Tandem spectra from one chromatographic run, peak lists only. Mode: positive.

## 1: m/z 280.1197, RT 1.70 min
    mz[136.0599]=1000
    mz[91.0352]=383
    mz[116.0530]=353
    mz[119.0314]=314
    mz[120.0646]=123
    mz[137.0625]=109
    mz[112.0049]=109
    mz[175.0735]=104
    mz[130.0151]=89
    mz[84.0614]=88
    mz[158.0113]=74
    mz[172.0609]=59
    mz[110.0526]=52
    mz[200.0588]=50
    mz[120.0356]=48
    mz[87.0359]=44
    mz[129.0854]=39
    mz[147.0296]=35

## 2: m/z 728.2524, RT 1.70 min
    mz[147.0597]=1000
    mz[262.0919]=760
    mz[216.1222]=375
    mz[679.7731]=367
    mz[129.0887]=277
    mz[331.1535]=264
    mz[606.2319]=242
    mz[130.0340]=229
    mz[621.2695]=227
    mz[245.0685]=223
    mz[503.2445]=212
    mz[679.2531]=210
    mz[444.2421]=194
    mz[621.7617]=190
    mz[445.2369]=186
    mz[136.0230]=179
    mz[244.0836]=179
    mz[102.0368]=162

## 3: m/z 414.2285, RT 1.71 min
    mz[127.0708]=1000
    mz[187.0943]=691
    mz[155.0662]=624
    mz[147.0627]=480
    mz[110.0467]=361
    mz[86.0396]=356
    mz[143.1032]=338
    mz[244.1195]=319
    mz[84.0251]=281
    mz[85.0087]=255
    mz[166.0728]=248
    mz[129.0836]=245
    mz[175.1054]=223
    mz[84.0607]=214
    mz[101.0516]=203
    mz[331.1182]=190
    mz[235.0732]=184
    mz[150.0443]=168

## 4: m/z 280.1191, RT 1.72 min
    mz[136.0606]=1000
    mz[116.0529]=465
    mz[91.0345]=375
    mz[200.0584]=257
    mz[120.0642]=194
    mz[119.0315]=174
    mz[175.0739]=161
    mz[158.0126]=118
    mz[129.0856]=98
    mz[84.0614]=82
    mz[137.0609]=77
    mz[130.0166]=74
    mz[182.0446]=74
    mz[112.0050]=70
    mz[103.0366]=66
    mz[130.0505]=59
    mz[172.0637]=58
    mz[221.0772]=48

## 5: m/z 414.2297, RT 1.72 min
    mz[155.0669]=1000
    mz[127.0698]=678
    mz[187.0941]=606
    mz[286.1446]=451
    mz[147.0607]=342
    mz[129.0860]=269
    mz[166.0696]=241
    mz[86.0778]=236
    mz[84.0253]=202
    mz[368.1932]=197
    mz[143.1029]=193
    mz[183.1002]=188
    mz[231.1052]=180
    mz[156.0678]=177
    mz[268.1563]=174
    mz[340.1995]=172
    mz[84.0596]=168
    mz[215.1231]=167

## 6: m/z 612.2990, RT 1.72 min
    mz[454.2265]=1000
    mz[455.2302]=447
    mz[187.0928]=423
    mz[256.1199]=285
    mz[612.2914]=197
    mz[357.1768]=181
    mz[268.1227]=153
    mz[171.0598]=144
    mz[456.2293]=139
    mz[155.0687]=135
    mz[408.1805]=135
    mz[439.1987]=126
    mz[358.1772]=119
    mz[391.1517]=117
    mz[426.1995]=115
    mz[523.2434]=115
    mz[190.1143]=113
    mz[102.0398]=109

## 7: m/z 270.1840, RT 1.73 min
    mz[211.1327]=1000
    mz[183.1358]=402
    mz[98.0414]=256
    mz[270.1841]=212
    mz[166.1094]=89
    mz[141.0856]=81
    mz[212.1358]=80
    mz[184.1396]=60
    mz[253.1543]=59
    mz[86.0774]=42

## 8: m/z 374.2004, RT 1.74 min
    mz[86.0775]=1000
    mz[172.0579]=708
    mz[129.0849]=590
    mz[216.1100]=590
    mz[115.0345]=535
    mz[84.0248]=526
    mz[84.0611]=392
    mz[341.1661]=371
    mz[147.0604]=353
    mz[293.1396]=346
    mz[127.0708]=303
    mz[115.0688]=289
    mz[155.0649]=289
    mz[136.0592]=285
    mz[215.1264]=285
    mz[102.0355]=253
    mz[199.0587]=253
    mz[128.0515]=205

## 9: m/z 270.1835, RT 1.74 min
    mz[211.1326]=1000
    mz[183.1363]=582
    mz[98.0414]=301
    mz[270.1833]=221
    mz[141.0865]=128
    mz[86.0770]=93
    mz[166.1084]=86
    mz[212.1354]=80
    mz[253.1551]=54
    mz[184.1425]=48
    mz[138.1116]=48
    mz[84.0613]=45
    mz[120.0656]=43
    mz[85.0200]=40
    mz[136.0464]=34

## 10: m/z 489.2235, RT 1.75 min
    mz[245.1039]=1000
    mz[203.0906]=602
    mz[129.0881]=383
    mz[131.1019]=310
    mz[86.0769]=291
    mz[231.0869]=284
    mz[84.0249]=279
    mz[245.0650]=263
    mz[246.1042]=255
    mz[147.0614]=237
    mz[171.0615]=222
    mz[262.1259]=208
    mz[168.0494]=200
    mz[373.1673]=200
    mz[242.1336]=190
    mz[416.2165]=182
    mz[187.0798]=172
    mz[75.0343]=159

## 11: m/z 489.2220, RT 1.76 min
    mz[203.0892]=1000
    mz[102.0369]=904
    mz[140.0557]=853
    mz[245.1031]=844
    mz[86.0767]=803
    mz[84.0231]=686
    mz[245.0671]=632
    mz[168.0518]=570
    mz[217.0706]=543
    mz[159.0627]=464
    mz[155.0667]=434
    mz[231.0902]=429
    mz[171.0664]=408
    mz[129.0854]=395
    mz[262.1326]=391
    mz[197.1180]=333
    mz[175.1059]=318
    mz[183.1344]=308

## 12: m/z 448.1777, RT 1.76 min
    mz[170.0464]=1000
    mz[330.2059]=729
    mz[130.0478]=651
    mz[159.0781]=601
    mz[227.1294]=256
    mz[86.0758]=245
    mz[262.0940]=224
    mz[160.0797]=217
    mz[113.0557]=202
    mz[171.0539]=202
    mz[132.0615]=194
    mz[147.0642]=185
    mz[201.1095]=172
    mz[227.0552]=169
    mz[129.0889]=167
    mz[202.0747]=163
    mz[84.0616]=162
    mz[131.0647]=156

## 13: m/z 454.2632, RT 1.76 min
    mz[215.1279]=1000
    mz[129.0861]=729
    mz[127.0235]=258
    mz[127.0718]=247
    mz[197.0790]=247
    mz[216.1308]=245
    mz[277.1436]=232
    mz[84.0582]=228
    mz[244.1148]=223
    mz[275.1389]=217
    mz[214.1093]=204
    mz[84.0269]=193
    mz[442.0613]=189
    mz[86.0759]=169
    mz[308.1263]=163
    mz[281.1584]=158
    mz[167.0741]=156
    mz[202.0737]=156

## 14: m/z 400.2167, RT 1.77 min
    mz[84.0616]=1000
    mz[187.0941]=526
    mz[127.0728]=390
    mz[148.0447]=389
    mz[183.1346]=317
    mz[155.0701]=247
    mz[373.1641]=244
    mz[129.0866]=231
    mz[240.1273]=222
    mz[130.0336]=205
    mz[156.0663]=190
    mz[120.0598]=187
    mz[197.1183]=183
    mz[86.0760]=165
    mz[102.0378]=143
    mz[244.1174]=136
    mz[179.0699]=133
    mz[112.0673]=124

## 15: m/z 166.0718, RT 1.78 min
    mz[120.0644]=1000
    mz[103.0357]=436
    mz[84.9402]=184
    mz[91.0359]=171
    mz[121.0676]=73
    mz[79.0327]=59
    mz[77.0171]=43
    mz[120.9665]=42
    mz[110.0464]=33
    mz[134.0110]=31

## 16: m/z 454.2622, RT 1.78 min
    mz[215.1278]=1000
    mz[129.0857]=694
    mz[84.0611]=406
    mz[240.1266]=205
    mz[187.0949]=177
    mz[110.0533]=169
    mz[254.1371]=119
    mz[139.0780]=117
    mz[216.1306]=101
    mz[169.1171]=100
    mz[132.0842]=95
    mz[224.0936]=95
    mz[139.0361]=90
    mz[140.0589]=90
    mz[285.1442]=90
    mz[86.0772]=86
    mz[197.1126]=86
    mz[372.6814]=86

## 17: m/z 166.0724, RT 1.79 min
    mz[120.0637]=1000
    mz[103.0355]=342
    mz[84.9396]=217
    mz[121.0647]=122
    mz[104.0400]=117
    mz[93.0488]=111
    mz[91.0341]=93
    mz[79.0342]=73
    mz[112.0571]=50
    mz[100.9134]=39
    mz[124.0232]=39
    mz[80.0272]=36
    mz[107.0346]=36
    mz[102.9525]=31

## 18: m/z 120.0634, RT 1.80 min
    mz[103.0366]=1000
    mz[91.0354]=542
    mz[77.0176]=283
    mz[95.0309]=266
    mz[105.0257]=155
    mz[104.0408]=118
    mz[97.9481]=60
    mz[92.0379]=57
    mz[93.0519]=54
    mz[96.0342]=53
    mz[118.0658]=43
    mz[76.9127]=41

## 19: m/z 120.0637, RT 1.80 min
    mz[103.0364]=1000
    mz[77.0180]=517
    mz[91.0357]=287
    mz[95.0291]=206
    mz[104.0396]=163
    mz[120.0626]=144
    mz[118.0719]=104
    mz[118.0477]=103
    mz[78.9629]=89
    mz[102.0280]=60
    mz[93.0534]=48
    mz[96.9739]=48
    mz[81.0119]=46
    mz[117.0427]=46
    mz[105.0388]=43
    mz[80.0362]=31

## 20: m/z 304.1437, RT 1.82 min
    mz[86.0769]=1000
    mz[84.0615]=471
    mz[159.0988]=351
    mz[132.0855]=330
    mz[143.1014]=329
    mz[129.0852]=185
    mz[145.0474]=162
    mz[110.0549]=138
    mz[85.0199]=137
    mz[116.0532]=132
    mz[120.0627]=126
    mz[127.0362]=113
    mz[84.0246]=91
    mz[136.0585]=87
    mz[189.1120]=80
    mz[99.0376]=77
    mz[115.0404]=75
    mz[95.0421]=74

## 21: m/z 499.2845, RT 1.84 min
    mz[244.1211]=1000
    mz[301.1418]=639
    mz[129.0860]=506
    mz[110.0512]=339
    mz[198.0738]=339
    mz[155.0675]=322
    mz[187.0936]=269
    mz[82.0480]=259
    mz[171.0602]=247
    mz[84.0254]=245
    mz[147.0578]=240
    mz[171.1405]=235
    mz[130.0357]=223
    mz[102.0339]=191
    mz[257.1488]=189
    mz[175.1053]=186
    mz[113.0551]=177
    mz[254.1312]=177

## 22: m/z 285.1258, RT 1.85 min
    mz[110.0535]=1000
    mz[120.0634]=459
    mz[285.1242]=261
    mz[212.1083]=173
    mz[257.1271]=159
    mz[84.0625]=121
    mz[111.0569]=111
    mz[82.0308]=96
    mz[268.0993]=93
    mz[86.0778]=85
    mz[121.0680]=83
    mz[166.0471]=83
    mz[240.1019]=81
    mz[116.0517]=80
    mz[93.0254]=72
    mz[213.1129]=64
    mz[240.1260]=62
    mz[112.0684]=54

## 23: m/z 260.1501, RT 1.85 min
    mz[86.0765]=1000
    mz[132.0855]=667
    mz[143.1031]=589
    mz[110.0541]=487
    mz[84.0606]=416
    mz[189.1124]=256
    mz[101.0538]=162
    mz[93.0273]=133
    mz[116.0517]=118
    mz[120.0633]=107
    mz[84.0247]=105
    mz[83.0419]=94
    mz[224.0329]=92
    mz[107.0326]=81
    mz[199.1110]=79
    mz[138.0555]=75
    mz[129.0859]=71
    mz[168.0330]=69

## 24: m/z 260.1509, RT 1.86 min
    mz[86.0775]=1000
    mz[143.1008]=420
    mz[132.0860]=405
    mz[110.0532]=176
    mz[84.0615]=167
    mz[244.1511]=93
    mz[189.1115]=78
    mz[183.1335]=76
    mz[191.1111]=71
    mz[129.0865]=66
    mz[130.0711]=66
    mz[97.0222]=57
    mz[224.1384]=56
    mz[120.0631]=54
    mz[181.0850]=51
    mz[166.9986]=49
    mz[95.0292]=46
    mz[133.0883]=45

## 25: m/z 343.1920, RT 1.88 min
    mz[127.0702]=1000
    mz[155.0669]=811
    mz[86.0768]=487
    mz[129.0848]=363
    mz[84.0601]=307
    mz[110.0524]=248
    mz[156.0704]=235
    mz[120.0634]=162
    mz[132.0671]=125
    mz[183.1375]=111
    mz[102.0385]=110
    mz[244.1575]=105
    mz[141.0919]=101
    mz[258.0362]=88
    mz[189.1107]=87
    mz[86.0396]=78
    mz[175.1036]=76
    mz[240.1651]=72

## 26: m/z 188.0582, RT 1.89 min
    mz[118.0482]=1000
    mz[143.0570]=675
    mz[146.0468]=417
    mz[91.0334]=404
    mz[144.0671]=354
    mz[84.9407]=208
    mz[117.0396]=145
    mz[118.9263]=135
    mz[139.0276]=135
    mz[142.0568]=122
    mz[116.0383]=104
    mz[159.0408]=104
    mz[127.0423]=90
    mz[170.0471]=88
    mz[115.0358]=79
    mz[86.0407]=74
    mz[122.0380]=74
    mz[98.9538]=72

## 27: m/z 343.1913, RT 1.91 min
    mz[127.0702]=1000
    mz[155.0674]=652
    mz[86.0775]=236
    mz[84.0617]=204
    mz[110.0532]=168
    mz[173.0776]=151
    mz[130.0505]=118
    mz[116.0524]=116
    mz[86.0392]=94
    mz[244.1511]=84
    mz[147.0974]=81
    mz[201.1123]=79
    mz[143.1041]=73
    mz[175.1033]=69
    mz[84.0241]=68
    mz[167.0645]=68
    mz[128.0706]=67
    mz[102.0350]=62

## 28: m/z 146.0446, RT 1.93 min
    mz[91.0341]=1000
    mz[118.0460]=612
    mz[144.0649]=490
    mz[117.0426]=411
    mz[143.0570]=382
    mz[115.0361]=166
    mz[92.0394]=146
    mz[89.0210]=119
    mz[116.0365]=109
    mz[119.0534]=74
    mz[118.9275]=52
    mz[127.0369]=48
    mz[82.0471]=47
    mz[84.9394]=47
    mz[88.9709]=40
    mz[135.0485]=31
    mz[90.0239]=30
    mz[121.0300]=30

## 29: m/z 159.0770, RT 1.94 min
    mz[117.0392]=1000
    mz[130.0483]=768
    mz[132.0640]=681
    mz[115.0366]=591
    mz[142.0490]=583
    mz[159.0761]=335
    mz[131.0552]=154
    mz[143.0549]=145
    mz[116.0398]=130
    mz[118.0426]=115
    mz[103.0370]=95
    mz[88.9573]=60
    mz[157.0632]=56
    mz[105.0519]=51
    mz[140.0299]=50
    mz[93.0376]=46
    mz[141.0451]=42
    mz[106.0411]=39

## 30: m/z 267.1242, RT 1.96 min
    mz[120.0630]=1000
    mz[166.0709]=151
    mz[146.0409]=129
    mz[188.0563]=106
    mz[84.0608]=96
    mz[136.0472]=88
    mz[189.0608]=88
    mz[211.1300]=84
    mz[183.1361]=83
    mz[158.0786]=67
    mz[86.0750]=61
    mz[185.0866]=57
    mz[131.0308]=57
    mz[121.0646]=52
    mz[122.0687]=50
    mz[130.0707]=49
    mz[110.0552]=44
    mz[166.1042]=44

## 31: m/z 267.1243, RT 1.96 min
    mz[120.0630]=1000
    mz[146.0436]=132
    mz[84.0620]=112
    mz[211.1304]=107
    mz[121.0666]=103
    mz[136.0476]=102
    mz[86.0754]=83
    mz[166.0715]=82
    mz[221.1162]=76
    mz[131.0306]=69
    mz[129.0831]=56
    mz[98.0405]=53
    mz[110.0528]=48
    mz[183.1354]=48
    mz[158.0838]=47
    mz[101.0525]=44
    mz[177.0974]=43
    mz[188.0580]=42

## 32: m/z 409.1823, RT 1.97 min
    mz[188.0578]=1000
    mz[146.0445]=239
    mz[205.0848]=153
    mz[144.0637]=105
    mz[189.0612]=92
    mz[159.0775]=51
    mz[132.0641]=40
    mz[170.0499]=33
    mz[147.0500]=31

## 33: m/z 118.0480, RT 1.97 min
    mz[91.0346]=1000
    mz[118.0481]=456
    mz[89.0198]=159
    mz[90.0248]=107
    mz[92.0377]=70
    mz[115.0351]=54
    mz[103.0362]=36

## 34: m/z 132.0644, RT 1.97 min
    mz[117.0397]=1000
    mz[130.0487]=587
    mz[132.0640]=458
    mz[115.0365]=334
    mz[89.0195]=209
    mz[77.0188]=139
    mz[90.0252]=126
    mz[105.0529]=104
    mz[104.0301]=67
    mz[79.0332]=67
    mz[84.0241]=63
    mz[106.0471]=59
    mz[122.0190]=57
    mz[103.0363]=55
    mz[84.9414]=49
    mz[118.0442]=45
    mz[93.0359]=42
    mz[86.0775]=35

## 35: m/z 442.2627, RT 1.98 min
    mz[230.1009]=1000
    mz[86.0780]=194
    mz[129.0884]=185
    mz[213.0796]=179
    mz[133.0442]=141
    mz[327.1655]=124
    mz[185.1523]=123
    mz[231.1003]=101
    mz[146.0433]=88
    mz[116.0515]=86
    mz[127.0697]=86
    mz[245.1034]=83
    mz[171.0647]=81
    mz[169.1203]=69
    mz[237.1126]=69
    mz[169.0839]=63
    mz[167.0673]=59
    mz[248.1141]=59

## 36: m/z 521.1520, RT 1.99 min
    mz[146.0116]=1000
    mz[217.0513]=682
    mz[245.0489]=432
    mz[188.0582]=281
    mz[259.0851]=262
    mz[241.0713]=199
    mz[102.0385]=180
    mz[148.0449]=152
    mz[100.0030]=131
    mz[146.0446]=131
    mz[218.0561]=118
    mz[84.0255]=112
    mz[130.0340]=104
    mz[173.0806]=104
    mz[147.0134]=99
    mz[129.0859]=81
    mz[131.0634]=74
    mz[242.0815]=72

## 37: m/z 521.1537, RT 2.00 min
    mz[146.0108]=1000
    mz[245.0516]=332
    mz[217.0531]=284
    mz[147.0136]=219
    mz[259.0819]=188
    mz[188.0571]=180
    mz[84.0249]=178
    mz[100.0024]=128
    mz[129.0847]=122
    mz[241.0724]=106
    mz[148.0468]=101
    mz[102.0371]=100
    mz[244.1178]=89
    mz[104.9828]=81
    mz[138.0505]=73
    mz[86.0786]=66
    mz[159.0582]=66
    mz[215.1265]=61

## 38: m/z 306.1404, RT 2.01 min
    mz[245.1179]=1000
    mz[217.1225]=537
    mz[129.0863]=472
    mz[304.1683]=193
    mz[200.0945]=170
    mz[120.0655]=149
    mz[91.0333]=122
    mz[287.1411]=106
    mz[98.0409]=104
    mz[246.1230]=104
    mz[218.1238]=99
    mz[84.0608]=91
    mz[104.0355]=88
    mz[84.0243]=79
    mz[150.0423]=70
    mz[175.0711]=70
    mz[172.0989]=65
    mz[86.0760]=61

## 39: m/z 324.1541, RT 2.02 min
    mz[86.0762]=1000
    mz[272.1263]=910
    mz[120.0636]=785
    mz[112.0681]=379
    mz[213.0763]=333
    mz[129.0863]=328
    mz[273.1319]=323
    mz[178.0737]=318
    mz[177.0888]=310
    mz[213.1137]=310
    mz[304.1417]=251
    mz[229.1419]=238
    mz[116.0522]=228
    mz[211.1319]=218
    mz[166.0403]=208
    mz[147.0499]=203
    mz[110.0466]=195
    mz[305.1624]=190

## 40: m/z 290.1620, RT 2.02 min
    mz[132.0849]=1000
    mz[86.0767]=884
    mz[143.1021]=824
    mz[129.0858]=495
    mz[84.0590]=425
    mz[84.0253]=381
    mz[131.0624]=254
    mz[189.1121]=222
    mz[120.0671]=203
    mz[110.0539]=201
    mz[192.0191]=157
    mz[146.0441]=137
    mz[158.0789]=133
    mz[188.0545]=123
    mz[239.1430]=121
    mz[165.0487]=117
    mz[285.1050]=117
    mz[185.0137]=107

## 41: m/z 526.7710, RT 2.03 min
    mz[203.0896]=1000
    mz[341.2095]=486
    mz[223.1432]=349
    mz[379.1618]=228
    mz[240.1272]=200
    mz[127.0705]=180
    mz[110.0527]=177
    mz[226.1043]=161
    mz[269.0230]=148
    mz[130.0466]=146
    mz[436.2155]=144
    mz[314.1358]=140
    mz[415.1455]=140
    mz[230.1087]=134
    mz[385.1070]=129
    mz[412.2120]=129
    mz[251.1447]=127
    mz[376.6893]=127

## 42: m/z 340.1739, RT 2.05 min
    mz[323.1425]=1000
    mz[110.0535]=774
    mz[266.1164]=555
    mz[120.0618]=539
    mz[86.0759]=537
    mz[305.1299]=502
    mz[249.0927]=463
    mz[227.0903]=461
    mz[244.1198]=433
    mz[317.0431]=415
    mz[155.0735]=392
    mz[129.0862]=388
    mz[84.0611]=345
    mz[127.0721]=329
    mz[159.0600]=329
    mz[188.0597]=266
    mz[248.1084]=260
    mz[86.0420]=254

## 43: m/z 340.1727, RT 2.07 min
    mz[110.0533]=1000
    mz[323.1372]=559
    mz[86.0406]=558
    mz[266.1144]=492
    mz[155.0775]=472
    mz[244.1171]=427
    mz[120.0615]=386
    mz[305.1230]=366
    mz[147.0603]=343
    mz[132.0641]=339
    mz[288.1007]=335
    mz[249.0866]=316
    mz[287.1171]=272
    mz[186.0766]=259
    mz[244.1567]=227
    mz[175.1041]=224
    mz[227.0920]=212
    mz[86.0769]=210

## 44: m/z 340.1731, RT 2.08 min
    mz[110.0536]=1000
    mz[323.1378]=661
    mz[266.1172]=640
    mz[155.0778]=630
    mz[120.0638]=347
    mz[305.1302]=335
    mz[288.1013]=328
    mz[227.0929]=301
    mz[86.0762]=299
    mz[244.1195]=232
    mz[249.0898]=211
    mz[147.0632]=209
    mz[86.0394]=202
    mz[175.1055]=191
    mz[84.0244]=170
    mz[132.0650]=165
    mz[186.0736]=163
    mz[130.0315]=157

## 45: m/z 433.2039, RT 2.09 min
    mz[188.0583]=1000
    mz[146.0445]=300
    mz[189.0622]=185
    mz[205.0873]=156
    mz[171.0630]=113
    mz[86.0783]=84
    mz[144.0727]=63
    mz[86.0397]=60
    mz[147.0529]=53
    mz[183.1032]=53
    mz[110.0499]=49
    mz[266.1112]=49
    mz[157.0790]=44
    mz[84.0605]=44
    mz[199.0960]=43
    mz[206.0794]=43
    mz[187.1258]=42
    mz[312.1170]=40

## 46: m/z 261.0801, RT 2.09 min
    mz[167.0661]=1000
    mz[84.0602]=860
    mz[84.0248]=749
    mz[86.0770]=541
    mz[195.0605]=490
    mz[129.0863]=391
    mz[120.0639]=294
    mz[110.0540]=270
    mz[244.1567]=216
    mz[146.0440]=201
    mz[174.0118]=168
    mz[157.1206]=147
    mz[184.0137]=135
    mz[112.0646]=118
    mz[140.0186]=118
    mz[139.0324]=114
    mz[98.0405]=111
    mz[188.0604]=111

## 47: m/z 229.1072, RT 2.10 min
    mz[116.0533]=1000
    mz[86.0766]=798
    mz[84.0247]=604
    mz[183.0989]=128
    mz[84.0615]=100
    mz[110.0550]=80
    mz[118.0681]=69
    mz[138.0735]=56
    mz[113.0864]=52
    mz[130.0485]=46
    mz[109.9730]=35
    mz[87.0799]=32
    mz[141.0854]=32

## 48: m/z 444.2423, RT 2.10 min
    mz[230.1033]=1000
    mz[244.1185]=443
    mz[185.1503]=237
    mz[147.0614]=221
    mz[213.0771]=220
    mz[86.0758]=198
    mz[133.0454]=185
    mz[173.1158]=129
    mz[130.0344]=98
    mz[245.1173]=96
    mz[231.1095]=94
    mz[227.0953]=77
    mz[169.1234]=68
    mz[171.0655]=66
    mz[201.1092]=56
    mz[232.1072]=56
    mz[84.0257]=54
    mz[115.0673]=52

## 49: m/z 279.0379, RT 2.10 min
    mz[120.0642]=1000
    mz[158.0127]=513
    mz[130.0154]=274
    mz[100.0042]=273
    mz[166.0733]=264
    mz[112.0035]=243
    mz[200.0602]=127
    mz[91.0346]=119
    mz[146.0150]=109
    mz[84.0244]=104
    mz[129.0875]=102
    mz[131.0315]=102
    mz[84.0616]=101
    mz[87.0382]=78
    mz[88.0202]=77
    mz[172.0614]=75
    mz[143.0650]=68
    mz[206.1158]=66

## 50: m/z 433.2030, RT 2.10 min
    mz[188.0579]=1000
    mz[146.0446]=251
    mz[205.0855]=112
    mz[189.0587]=95
    mz[157.0828]=54
    mz[159.0764]=50
    mz[110.0523]=46
    mz[84.0619]=44
    mz[206.0868]=44
    mz[183.1026]=42
    mz[187.1315]=42
    mz[170.0455]=40
    mz[144.0678]=38
    mz[86.0392]=32
    mz[147.0472]=32
    mz[116.0518]=31
    mz[131.0658]=30
    mz[365.1713]=30

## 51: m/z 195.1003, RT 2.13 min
    mz[98.0413]=1000
    mz[195.0990]=549
    mz[107.0323]=120
    mz[135.0273]=112
    mz[99.0433]=62
    mz[133.0634]=53
    mz[152.0605]=51
    mz[108.0367]=51
    mz[135.0747]=37
    mz[109.9762]=34
    mz[84.9406]=33
    mz[109.0572]=33
    mz[79.0353]=32
    mz[136.0327]=32
    mz[80.0337]=30
    mz[124.0985]=30

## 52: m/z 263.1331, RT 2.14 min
    mz[86.0768]=1000
    mz[195.0650]=249
    mz[84.0605]=217
    mz[129.0857]=205
    mz[167.0668]=94
    mz[244.1501]=83
    mz[150.0426]=76
    mz[147.0924]=71
    mz[110.0502]=70
    mz[133.0128]=69
    mz[120.0634]=66
    mz[98.0424]=62
    mz[130.0702]=61
    mz[104.0360]=53
    mz[157.1181]=53
    mz[87.0808]=52
    mz[245.1576]=52
    mz[122.0467]=50

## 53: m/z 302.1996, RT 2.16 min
    mz[86.0765]=1000
    mz[86.0406]=249
    mz[129.0871]=196
    mz[132.0853]=167
    mz[84.0247]=126
    mz[145.0796]=117
    mz[187.0917]=115
    mz[143.0701]=111
    mz[113.0548]=102
    mz[152.0659]=95
    mz[115.0682]=83
    mz[189.1093]=82
    mz[244.1180]=77
    mz[246.1398]=76
    mz[87.0809]=72
    mz[136.0594]=72
    mz[147.0620]=72
    mz[256.8838]=68

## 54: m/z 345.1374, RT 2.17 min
    mz[136.0607]=1000
    mz[84.0615]=415
    mz[86.0781]=342
    mz[110.0531]=337
    mz[129.0865]=268
    mz[173.1160]=260
    mz[157.0810]=244
    mz[155.0658]=189
    mz[116.0532]=165
    mz[113.0553]=163
    mz[128.0898]=162
    mz[284.1295]=157
    mz[119.0328]=152
    mz[84.0230]=148
    mz[101.0538]=129
    mz[120.0603]=129
    mz[91.0341]=123
    mz[130.0479]=120

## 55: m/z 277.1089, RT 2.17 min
    mz[158.0115]=1000
    mz[120.0644]=830
    mz[112.0033]=755
    mz[100.0015]=721
    mz[110.0525]=478
    mz[91.0361]=461
    mz[130.0140]=407
    mz[166.0714]=339
    mz[86.0759]=308
    mz[136.0605]=302
    mz[259.1350]=281
    mz[84.0249]=279
    mz[175.0716]=274
    mz[129.0865]=258
    mz[85.9862]=251
    mz[146.0090]=198
    mz[84.0583]=193
    mz[127.0649]=179

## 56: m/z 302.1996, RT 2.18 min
    mz[86.0775]=1000
    mz[189.1098]=238
    mz[84.0605]=199
    mz[129.0893]=156
    mz[199.1628]=137
    mz[86.0388]=116
    mz[127.0732]=112
    mz[84.0222]=90
    mz[255.0663]=83
    mz[142.0189]=80
    mz[171.0601]=67
    mz[147.0633]=66
    mz[113.0528]=65
    mz[248.1474]=65
    mz[192.0662]=64
    mz[263.0858]=64
    mz[87.0786]=62
    mz[151.0339]=61

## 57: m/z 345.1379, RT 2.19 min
    mz[136.0601]=1000
    mz[86.0766]=469
    mz[110.0538]=401
    mz[155.0669]=359
    mz[129.0874]=358
    mz[157.0856]=292
    mz[130.0472]=251
    mz[119.0347]=233
    mz[84.0237]=218
    mz[84.0610]=212
    mz[284.1302]=208
    mz[91.0366]=190
    mz[116.0554]=151
    mz[130.0704]=143
    mz[173.1150]=140
    mz[178.0736]=110
    mz[205.0907]=106
    mz[137.0675]=104

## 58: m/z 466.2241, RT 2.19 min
    mz[466.2235]=1000
    mz[110.0528]=395
    mz[171.0608]=312
    mz[338.1603]=303
    mz[421.1989]=297
    mz[84.0601]=254
    mz[392.1985]=231
    mz[201.1106]=223
    mz[129.0834]=213
    mz[449.1972]=195
    mz[279.1219]=180
    mz[244.1174]=178
    mz[311.1831]=177
    mz[113.0516]=164
    mz[219.0774]=162
    mz[159.0624]=159
    mz[219.0978]=146
    mz[227.0992]=141

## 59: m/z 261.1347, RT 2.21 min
    mz[86.0765]=1000
    mz[84.0248]=551
    mz[84.0616]=304
    mz[110.0534]=171
    mz[120.0628]=167
    mz[129.0849]=135
    mz[130.0326]=107
    mz[167.0675]=102
    mz[132.0859]=97
    mz[195.0634]=94
    mz[169.1178]=69
    mz[139.0333]=64
    mz[133.0148]=63
    mz[130.0714]=62
    mz[102.0401]=61
    mz[136.0583]=60
    mz[157.1152]=56
    mz[244.1500]=51

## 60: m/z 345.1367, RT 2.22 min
    mz[136.0587]=1000
    mz[110.0549]=412
    mz[157.0822]=389
    mz[284.1326]=262
    mz[84.0606]=237
    mz[155.0635]=212
    mz[143.1018]=208
    mz[113.0536]=203
    mz[119.0314]=154
    mz[197.0890]=141
    mz[130.0467]=135
    mz[130.0704]=132
    mz[205.0844]=128
    mz[129.0852]=127
    mz[343.1827]=126
    mz[102.0360]=125
    mz[153.0529]=121
    mz[132.0627]=115

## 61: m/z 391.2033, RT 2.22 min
    mz[230.1275]=1000
    mz[309.1718]=324
    mz[189.0749]=319
    mz[212.1161]=303
    mz[196.1217]=239
    mz[164.0914]=238
    mz[86.0770]=225
    mz[355.1756]=217
    mz[231.1327]=214
    mz[150.0773]=168
    mz[129.0862]=166
    mz[307.1582]=154
    mz[216.1143]=151
    mz[86.0389]=150
    mz[263.1641]=117
    mz[231.1617]=112
    mz[120.0641]=110
    mz[168.0867]=96

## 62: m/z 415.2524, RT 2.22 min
    mz[203.0912]=1000
    mz[86.0776]=701
    mz[129.0891]=605
    mz[84.0248]=462
    mz[185.1523]=335
    mz[204.0935]=327
    mz[155.0671]=301
    mz[229.1100]=255
    mz[84.0610]=252
    mz[87.0802]=249
    mz[157.0804]=249
    mz[110.0549]=242
    mz[235.1075]=216
    mz[183.1042]=213
    mz[127.0671]=208
    mz[227.0919]=184
    mz[169.0807]=182
    mz[146.0520]=177

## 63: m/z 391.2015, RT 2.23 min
    mz[230.1277]=1000
    mz[309.1749]=448
    mz[189.0718]=268
    mz[355.1759]=254
    mz[86.0770]=219
    mz[212.1160]=184
    mz[263.1656]=166
    mz[110.0550]=159
    mz[120.0635]=146
    mz[164.0916]=146
    mz[86.0418]=141
    mz[307.1610]=121
    mz[216.1108]=109
    mz[357.1925]=106
    mz[242.0959]=101
    mz[84.0609]=96
    mz[196.0863]=90
    mz[375.2138]=82

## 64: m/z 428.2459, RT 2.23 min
    mz[244.1186]=1000
    mz[114.0479]=642
    mz[147.0627]=599
    mz[110.0564]=366
    mz[127.0678]=218
    mz[227.0896]=205
    mz[129.0882]=203
    mz[345.1180]=203
    mz[86.0406]=188
    mz[86.0769]=187
    mz[84.0623]=185
    mz[226.1154]=183
    mz[120.0635]=177
    mz[143.0676]=177
    mz[84.0258]=164
    mz[312.1341]=159
    mz[115.0528]=151
    mz[166.0713]=142

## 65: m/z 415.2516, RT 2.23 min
    mz[203.0887]=1000
    mz[84.0605]=456
    mz[129.0863]=280
    mz[86.0798]=278
    mz[166.0738]=254
    mz[295.0945]=249
    mz[84.0241]=246
    mz[88.0211]=241
    mz[130.0352]=204
    mz[225.1242]=202
    mz[149.0497]=186
    mz[169.1194]=183
    mz[157.0913]=181
    mz[143.0658]=178
    mz[153.0870]=178
    mz[120.0644]=175
    mz[112.0705]=167
    mz[245.1221]=162

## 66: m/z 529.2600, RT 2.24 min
    mz[187.0961]=1000
    mz[86.0420]=346
    mz[226.1062]=317
    mz[127.0692]=288
    mz[185.0834]=261
    mz[110.0553]=256
    mz[157.0803]=256
    mz[159.0619]=220
    mz[240.1264]=220
    mz[155.0679]=213
    mz[331.1567]=205
    mz[102.0349]=171
    mz[244.1204]=162
    mz[227.0976]=159
    mz[129.0890]=157
    mz[284.1517]=153
    mz[84.0621]=150
    mz[217.0665]=148

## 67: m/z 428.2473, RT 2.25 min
    mz[244.1191]=1000
    mz[147.0607]=309
    mz[129.0866]=248
    mz[130.0332]=209
    mz[245.1234]=198
    mz[157.1192]=184
    mz[84.0612]=177
    mz[110.0526]=167
    mz[227.0891]=161
    mz[86.0779]=115
    mz[148.0672]=78
    mz[114.0462]=77
    mz[204.1202]=66
    mz[127.0718]=65
    mz[198.1111]=65
    mz[171.0580]=63
    mz[345.1424]=63
    mz[173.1141]=59

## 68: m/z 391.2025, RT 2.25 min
    mz[230.1273]=1000
    mz[309.1750]=394
    mz[307.1599]=309
    mz[189.0740]=292
    mz[164.0915]=237
    mz[355.1786]=202
    mz[212.1167]=198
    mz[120.0647]=182
    mz[86.0779]=179
    mz[150.0737]=135
    mz[86.0395]=130
    mz[198.1032]=111
    mz[231.1316]=110
    mz[116.0552]=109
    mz[216.1104]=100
    mz[129.0854]=79
    mz[110.0562]=73
    mz[187.0948]=71

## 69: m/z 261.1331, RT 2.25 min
    mz[86.0770]=1000
    mz[84.0248]=449
    mz[129.0839]=254
    mz[84.0610]=245
    mz[110.0539]=200
    mz[120.0644]=191
    mz[144.0627]=150
    mz[159.0781]=144
    mz[133.0150]=104
    mz[132.0818]=100
    mz[244.1546]=95
    mz[157.1217]=83
    mz[147.0982]=77
    mz[111.0391]=75
    mz[130.0332]=70
    mz[150.0462]=68
    mz[169.0740]=68
    mz[167.0700]=58

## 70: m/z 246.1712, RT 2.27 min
    mz[197.0785]=1000
    mz[141.0487]=271
    mz[84.0610]=268
    mz[114.0504]=178
    mz[84.0242]=135
    mz[198.0814]=132
    mz[129.0848]=130
    mz[86.0763]=115
    mz[120.0638]=101
    mz[142.0146]=86
    mz[153.0502]=73
    mz[209.0844]=72
    mz[86.0406]=70
    mz[189.0458]=66
    mz[110.0560]=60
    mz[207.0777]=55
    mz[154.0702]=54
    mz[223.1088]=53

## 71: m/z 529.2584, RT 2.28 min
    mz[187.0943]=1000
    mz[127.0708]=782
    mz[244.1204]=541
    mz[84.0618]=508
    mz[155.0636]=455
    mz[187.0581]=428
    mz[129.0864]=427
    mz[84.0240]=373
    mz[240.1291]=318
    mz[86.0389]=313
    mz[110.0539]=300
    mz[226.1060]=235
    mz[171.0651]=226
    mz[189.0777]=223
    mz[86.0761]=204
    mz[193.0879]=204
    mz[212.0868]=197
    mz[343.1775]=194

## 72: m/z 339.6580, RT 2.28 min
    mz[120.0637]=1000
    mz[110.0531]=836
    mz[266.1161]=645
    mz[147.0607]=534
    mz[177.0881]=473
    mz[323.1391]=395
    mz[305.1297]=292
    mz[86.0409]=289
    mz[129.0861]=288
    mz[155.0763]=275
    mz[227.0920]=194
    mz[130.0331]=184
    mz[175.1042]=181
    mz[86.0771]=174
    mz[288.1002]=171
    mz[249.0863]=162
    mz[244.1533]=148
    mz[324.1382]=140

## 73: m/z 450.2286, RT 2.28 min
    mz[450.2292]=1000
    mz[322.1689]=284
    mz[84.0604]=263
    mz[110.0524]=260
    mz[127.0694]=232
    mz[155.0670]=212
    mz[129.0859]=158
    mz[405.2023]=153
    mz[86.0399]=136
    mz[86.0756]=135
    mz[102.0358]=135
    mz[433.2057]=131
    mz[323.1719]=129
    mz[171.0603]=123
    mz[364.1772]=120
    mz[115.0681]=105
    mz[84.0247]=104
    mz[229.1412]=100

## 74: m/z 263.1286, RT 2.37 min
    mz[86.0769]=1000
    mz[84.0603]=648
    mz[129.0859]=613
    mz[110.0541]=400
    mz[120.0648]=323
    mz[244.1552]=245
    mz[136.0601]=219
    mz[147.0970]=137
    mz[263.1283]=116
    mz[130.0692]=113
    mz[85.0643]=110
    mz[166.0701]=103
    mz[156.0614]=100
    mz[95.0427]=99
    mz[91.0359]=96
    mz[175.1042]=96
    mz[121.0658]=94
    mz[150.0447]=83

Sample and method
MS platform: maXis
Study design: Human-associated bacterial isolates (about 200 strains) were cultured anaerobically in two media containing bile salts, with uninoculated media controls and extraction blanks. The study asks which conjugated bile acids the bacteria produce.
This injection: run type: medium control; strain: Prevotella amnii CRIS 21A_A; time: 72 h anaerobic incubation; method: polar C18 reverse phase, positive ESI, maXis Q-ToF; extract: methanol; medium: reinforced clostridial medium with bile salts
Title: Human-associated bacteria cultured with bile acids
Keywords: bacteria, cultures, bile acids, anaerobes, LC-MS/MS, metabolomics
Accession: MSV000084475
